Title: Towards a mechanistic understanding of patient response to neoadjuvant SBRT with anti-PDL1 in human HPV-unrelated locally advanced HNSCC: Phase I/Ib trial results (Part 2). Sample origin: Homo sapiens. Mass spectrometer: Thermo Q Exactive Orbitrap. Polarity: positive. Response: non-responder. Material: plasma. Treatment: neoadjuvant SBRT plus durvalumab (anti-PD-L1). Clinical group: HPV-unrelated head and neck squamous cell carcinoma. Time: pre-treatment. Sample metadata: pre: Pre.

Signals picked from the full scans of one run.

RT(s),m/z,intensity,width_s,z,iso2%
86,83.085,2.7e4,27,-,-
86,191.956,2.5e4,10,-,-
86,199.999,2.4e4,5,-,-
86,135.117,2.4e4,9,-,-
86,158.972,2.2e4,13,-,-
86,93.070,2.1e4,5,-,-
86,305.017,2.0e4,4,-,-
86,84.960,1.9e4,3,-,-
86,127.112,1.9e4,3,-,-
86,161.969,9.2e4,39,-,-
86,131.930,5.5e4,20,-,-
86,149.940,5.1e4,20,-,-
86,156.981,3.3e4,37,-,-
86,115.954,2.5e4,24,-,-
86,172.018,1.8e4,5,-,-
86,269.211,1.7e4,3,-,-
86,138.986,8.7e4,21,-,-
86,99.014,5.3e4,7,-,-
86,160.097,2.1e4,3,-,-
86,110.060,2.1e4,12,-,-
86,173.030,1.6e4,3,-,-
87,143.997,8.7e4,23,-,-
87,133.975,6.5e4,46,-,-
87,145.954,4.5e4,54,-,-
87,127.087,3.3e4,51,-,-
87,159.113,2.9e4,15,-,-
87,195.138,2.4e4,4,-,-
87,236.947,2.4e4,5,-,-
87,157.122,2.3e4,19,-,-
87,199.001,2.0e4,6,-,-
87,174.113,1.7e4,1,-,-
87,100.112,1.7e4,4,-,-
88,196.045,3.1e4,13,-,-
88,138.480,2.0e4,9,-,-
88,139.112,2.6e4,31,-,-
88,114.965,1.8e4,3,-,-
89,97.065,2.2e4,11,-,-
89,100.510,3.4e5,55,-,-
89,176.128,2.6e4,11,-,-
89,78.999,2.0e4,12,-,-
